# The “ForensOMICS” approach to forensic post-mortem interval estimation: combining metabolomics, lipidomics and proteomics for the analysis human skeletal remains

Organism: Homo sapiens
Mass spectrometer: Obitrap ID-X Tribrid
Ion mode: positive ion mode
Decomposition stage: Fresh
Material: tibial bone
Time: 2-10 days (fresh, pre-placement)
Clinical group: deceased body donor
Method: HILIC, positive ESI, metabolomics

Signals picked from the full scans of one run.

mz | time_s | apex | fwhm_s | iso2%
164.1176 | 197 | 1.2e5 | 4 | -
728.5856 | 197 | 1.2e5 | 4 | -
836.5854 | 197 | 9.7e4 | 4 | -
483.8766 | 197 | 8.6e4 | 3 | -
584.3541 | 197 | 8.6e4 | 4 | -
622.1026 | 197 | 8.5e4 | 6 | -
243.1805 | 197 | 8.0e4 | 4 | -
280.1273 | 197 | 7.2e4 | 4 | -
865.5933 | 197 | 6.3e4 | 25 | -
921.6877 | 197 | 6.3e4 | 11 | -
224.0998 | 197 | 2.3e5 | 5 | -
316.1491 | 197 | 1.9e5 | 5 | -
157.0965 | 197 | 1.8e5 | 6 | -
308.1569 | 197 | 1.7e5 | 4 | -
338.1309 | 197 | 1.7e5 | 4 | -
436.1789 | 197 | 1.2e5 | 4 | -
638.9703 | 197 | 9.8e4 | 5 | -
131.0809 | 197 | 8.5e4 | 5 | -
597.7490 | 197 | 7.6e4 | 10 | -
209.1385 | 197 | 6.3e4 | 4 | -
690.9944 | 197 | 6.2e4 | 6 | -
306.1435 | 198 | 9.4e4 | 5 | -
282.1434 | 199 | 1.3e5 | 8 | -
264.0944 | 199 | 8.0e4 | 5 | -
321.1522 | 200 | 2.0e5 | 5 | -
248.0996 | 200 | 1.7e5 | 5 | -
226.1177 | 200 | 1.2e5 | 6 | -
198.1229 | 200 | 1.1e5 | 6 | -
792.5599 | 200 | 1.9e5 | 4 | -
365.2768 | 200 | 1.7e5 | 4 | -
638.4004 | 200 | 1.6e5 | 4 | -
270.1537 | 200 | 1.3e5 | 4 | -
235.1167 | 200 | 8.9e4 | 5 | -
357.2237 | 200 | 8.8e4 | 5 | -
401.3477 | 200 | 8.7e4 | 3 | -
598.0832 | 200 | 7.3e4 | 7 | -
143.0810 | 200 | 6.4e4 | 3 | -
351.2842 | 200 | 6.3e4 | 7 | -
638.4693 | 201 | 2.9e5 | 9 | -
185.0913 | 201 | 2.7e5 | 9 | -
948.7161 | 201 | 2.0e5 | 17 | -
668.4800 | 201 | 1.7e5 | 13 | -
482.4037 | 201 | 1.3e5 | 6 | -
836.5856 | 201 | 1.3e5 | 7 | -
534.0505 | 201 | 1.3e5 | 7 | -
821.5678 | 201 | 1.2e5 | 8 | -
876.6583 | 201 | 1.2e5 | 19 | -
879.6088 | 201 | 1.2e5 | 11 | -
142.1221 | 201 | 1.1e5 | 4 | -
596.3764 | 201 | 1.1e5 | 3 | -
905.6935 | 201 | 1.1e5 | 10 | -
327.1651 | 201 | 1.1e5 | 4 | -
727.0224 | 201 | 1.0e5 | 3 | -
206.0916 | 201 | 1.0e5 | 4 | -
771.0482 | 201 | 9.8e4 | 8 | -
651.4534 | 201 | 8.7e4 | 6 | -
753.9704 | 201 | 8.7e4 | 6 | -
901.6220 | 201 | 8.6e4 | 13 | -
412.2179 | 201 | 8.4e4 | 8 | -
892.5383 | 201 | 8.2e4 | 3 | -
946.1495 | 201 | 8.1e4 | 5 | -
612.5022 | 201 | 8.0e4 | 5 | -
225.1225 | 201 | 7.2e4 | 7 | -
377.1426 | 201 | 7.1e4 | 6 | -
291.0830 | 201 | 6.9e4 | 3 | -
729.5893 | 201 | 6.6e4 | 12 | -
797.9964 | 201 | 6.4e4 | 5 | -
540.4449 | 201 | 6.2e4 | 15 | -
793.0616 | 201 | 6.1e4 | 27 | -
133.0854 | 201 | 6.0e4 | 13 | -
128.0701 | 202 | 1.5e5 | 5 | -
309.1525 | 203 | 1.3e5 | 5 | -
455.2603 | 203 | 1.0e5 | 7 | -
287.1703 | 203 | 6.9e4 | 6 | -
102.1273 | 204 | 1.4e5 | 6 | -
406.2053 | 204 | 1.1e5 | 8 | -
163.0959 | 204 | 7.9e4 | 5 | -
209.1012 | 204 | 3.8e5 | 5 | -
527.9027 | 204 | 3.7e5 | 37 | -
513.3855 | 204 | 3.4e5 | 23 | -
254.1589 | 204 | 2.7e5 | 5 | -
563.0666 | 204 | 2.7e5 | 8 | -
777.5416 | 204 | 2.3e5 | 19 | -
397.2073 | 204 | 2.0e5 | 5 | -
137.1068 | 204 | 1.7e5 | 5 | -
270.1439 | 204 | 1.7e5 | 8 | -
149.1068 | 204 | 1.6e5 | 6 | -
592.4175 | 204 | 1.6e5 | 13 | -
602.4409 | 204 | 1.6e5 | 16 | -
286.1863 | 204 | 1.5e5 | 4 | -
384.2237 | 204 | 1.5e5 | 5 | -
844.0817 | 204 | 1.5e5 | 4 | -
578.4120 | 204 | 1.5e5 | 4 | -
861.6671 | 204 | 1.4e5 | 3 | -
355.1603 | 204 | 1.3e5 | 7 | -
184.0962 | 204 | 1.2e5 | 5 | -
749.0360 | 204 | 1.2e5 | 12 | -
335.1689 | 204 | 1.2e5 | 6 | -
622.4387 | 204 | 1.1e5 | 3 | -
268.0895 | 204 | 9.5e4 | 5 | -
